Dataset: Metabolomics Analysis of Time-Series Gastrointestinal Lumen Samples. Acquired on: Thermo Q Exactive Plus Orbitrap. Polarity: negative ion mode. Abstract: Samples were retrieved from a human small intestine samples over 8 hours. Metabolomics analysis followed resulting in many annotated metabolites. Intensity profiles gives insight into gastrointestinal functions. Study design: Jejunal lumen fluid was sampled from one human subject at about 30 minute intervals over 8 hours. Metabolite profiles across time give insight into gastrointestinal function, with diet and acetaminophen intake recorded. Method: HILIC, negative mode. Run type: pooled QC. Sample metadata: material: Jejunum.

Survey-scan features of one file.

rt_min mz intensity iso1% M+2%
8.96 390.869 1.1e5 - -
8.96 290.135 9.2e4 - -
8.97 337.077 7.2e5 12 2
8.97 556.163 5.2e5 20 4
8.97 113.023 1.8e5 - -
8.97 516.203 9.6e4 18 -
8.98 143.033 3.4e5 - -
8.98 473.161 2.7e5 18 -
8.98 105.018 1.8e5 - -
8.98 83.012 9.9e4 - -
8.99 202.082 3.5e5 8 -
8.99 355.087 3.0e5 12 -
8.99 544.198 2.7e5 24 -
8.99 343.124 2.2e5 14 -
8.99 87.007 1.4e5 - -
8.99 274.104 1.2e5 - -
9.00 100.932 3.1e5 - -
9.00 149.044 2.9e5 - -
9.00 449.169 1.1e5 22 -
9.00 133.013 1.1e5 - -
9.00 73.028 3.3e5 - -
9.00 71.012 1.7e5 - -
9.00 318.130 8.1e4 - -
9.01 100.932 3.3e5 - -
9.01 65.013 1.1e5 - -
9.01 246.108 1.0e5 - -
9.02 446.150 1.2e5 - -
9.03 75.007 1.2e5 - -
9.03 455.101 5.5e5 15 4
9.03 132.866 2.9e5 - -
9.03 119.033 1.5e5 - -
9.04 116.927 1.4e5 - -
9.04 269.087 1.2e5 - -
9.05 371.118 1.2e5 15 -
9.06 333.140 1.2e5 - -
9.06 131.033 1.1e5 - -
9.07 404.103 6.4e5 13 -
9.07 143.033 5.7e5 8 -
9.07 447.134 5.0e5 15 6
9.07 97.028 4.9e5 5 -
9.07 73.028 4.7e5 - -
9.07 96.778 3.9e5 - -
9.07 263.076 3.6e5 - -
9.07 426.124 2.7e5 17 -
9.07 71.012 2.4e5 - -
9.07 83.012 2.1e5 - -
9.07 221.065 2.1e5 11 -
9.07 281.087 2.0e5 - -
9.07 96.780 2.0e5 - -
9.07 323.097 1.8e5 - -
9.07 119.033 1.7e5 - -
9.07 115.038 1.6e5 - -
9.07 475.165 1.4e5 - -
9.07 431.139 1.3e5 - -
9.07 521.171 1.1e5 29 -
9.07 125.023 1.0e5 - -
9.07 85.277 9.9e4 - -
9.07 85.028 8.5e4 - -
9.07 100.932 3.7e5 - -
9.07 113.023 3.5e5 7 -
9.07 491.160 2.4e5 19 -
9.07 180.058 1.6e5 19 -
9.07 489.145 1.1e5 - -
9.07 705.206 1.0e5 - -
9.07 533.170 9.2e4 17 -
9.08 105.018 2.3e5 - -
9.08 134.044 2.1e5 - -
9.08 87.007 1.8e5 - -
9.08 329.108 1.2e5 - -
9.09 476.160 5.5e5 26 4
9.09 144.922 9.3e4 - -
9.10 100.932 3.1e5 - -
9.11 273.120 1.2e5 11 -
9.13 131.045 3.6e5 4 -
9.13 317.054 6.8e5 10 5
9.14 75.007 1.0e5 - -
9.14 115.919 1.0e5 - -
9.14 232.093 1.6e5 8 -
9.14 473.199 1.5e5 20 -
9.15 112.984 5.7e5 - -
9.15 145.060 1.3e5 - -
9.16 259.012 1.1e5 - -
9.17 216.098 3.1e5 7 -
9.17 61.987 8.0e4 - -
9.17 246.109 4.7e5 9 -
9.18 276.119 1.8e5 12 -
9.18 343.123 4.8e5 13 -
9.18 105.018 2.5e5 5 -
9.18 609.187 1.9e5 29 -
9.18 335.059 1.8e5 12 -
9.18 258.181 1.6e5 13 -
9.18 101.023 1.3e5 - -
9.19 389.129 3.5e5 14 4
9.19 482.236 2.1e5 25 -
9.19 409.095 1.0e5 17 -
9.20 116.024 8.0e4 - -
9.21 112.984 6.4e5 3 -
9.21 132.866 2.7e5 - -
9.21 105.018 2.8e5 - -
9.21 331.125 1.5e5 15 -
9.23 233.077 6.5e5 9 2
9.23 270.070 9.1e4 - -
9.23 116.927 1.9e5 - -
9.25 149.044 3.9e5 - -
9.25 116.927 2.0e5 - -
9.25 61.987 8.9e4 - -
9.25 132.866 2.2e5 - -
9.25 547.198 1.5e5 26 -
9.26 112.984 5.8e5 - -
9.27 185.055 2.4e5 6 -
9.28 89.023 6.1e5 - -
9.28 421.064 1.3e5 - -
9.29 232.093 7.1e5 9 -
9.29 246.109 3.1e5 10 -
9.29 503.173 1.5e5 20 -
9.29 229.043 8.7e4 - -
9.29 131.045 1.9e5 6 -
9.29 303.130 1.3e5 11 -
9.30 112.984 4.6e5 - -
9.30 478.106 1.2e5 20 -
9.30 244.166 9.9e4 16 -
9.32 274.104 2.8e5 12 -
9.32 202.082 3.4e5 7 -
9.32 503.160 2.3e5 18 5
9.32 617.153 1.7e5 25 9
9.32 61.019 1.2e5 - -
9.32 683.224 9.5e4 26 -
9.32 697.203 9.0e4 25 -
9.32 566.156 8.2e4 - -
9.34 236.022 2.2e5 8 6
9.34 639.217 1.3e5 23 -
9.34 188.066 1.8e5 7 -
9.35 75.007 1.1e5 - -
9.35 112.984 4.5e5 - -
9.35 189.050 3.9e5 7 -
9.35 132.029 3.6e5 - -
9.36 363.151 4.2e5 13 -
9.36 290.099 1.5e5 10 31
9.36 379.081 1.2e5 - -
9.36 133.013 1.1e5 - -
9.36 289.115 1.0e5 11 -
9.37 203.018 4.2e5 8 -
9.37 477.164 1.3e5 21 -
9.38 112.984 4.8e5 - -
9.38 446.188 2.1e5 16 -
9.38 134.041 1.9e5 16 -
9.38 503.210 8.5e4 18 -
9.38 203.035 8.5e4 - -
9.40 551.201 1.3e5 21 -
9.40 461.150 6.8e5 18 4
9.40 451.121 1.8e5 16 29
9.40 415.145 1.2e5 16 -
9.42 132.029 6.2e5 - -
9.42 135.028 3.3e5 - -
9.42 332.109 8.5e4 14 -
9.42 96.968 1.4e5 - -
9.42 275.976 8.4e4 - -
9.43 135.028 5.4e5 5 -
9.44 503.160 3.5e5 21 6
9.44 303.130 2.4e5 9 -
9.44 539.137 2.2e5 23 34
9.44 639.217 1.8e5 22 7
9.44 133.013 1.3e5 - -
9.44 617.153 8.8e4 28 -
9.45 297.082 4.9e5 - -
9.45 100.932 1.4e5 - -
9.45 601.138 1.2e5 19 -
9.45 304.114 1.2e5 11 -
9.46 261.072 3.3e5 12 -
9.46 262.104 2.8e5 11 -
9.46 225.098 1.2e5 - -
9.47 319.125 1.1e5 - -
9.48 89.023 7.0e5 - -
9.48 293.044 9.0e4 13 -
9.48 274.104 4.8e5 11 -
9.48 100.932 1.3e5 - -
9.50 132.029 7.1e5 - -
9.50 78.957 4.3e5 - -
9.50 112.984 4.0e5 - -
9.50 134.041 2.2e5 - -
9.50 233.077 7.4e5 8 1
9.50 133.013 1.4e5 - -
9.50 255.007 1.1e5 - -
9.50 194.945 8.4e4 - -
9.51 89.023 5.8e5 - -
9.51 317.109 1.7e5 11 -
9.51 164.956 1.2e5 - -
9.51 135.028 2.5e5 - -
9.51 246.072 2.4e5 10 -
9.52 289.114 1.9e5 11 -
9.53 191.018 5.4e5 7 -
9.53 215.066 1.4e5 9 -
9.53 100.932 1.3e5 - -
9.53 177.039 1.2e5 - -
9.54 188.066 7.3e5 6 1
9.54 154.061 1.7e5 - -
9.54 259.104 4.5e5 10 -
9.54 335.074 1.2e5 11 5
9.55 420.173 8.0e4 20 -
9.56 290.099 1.8e5 10 -
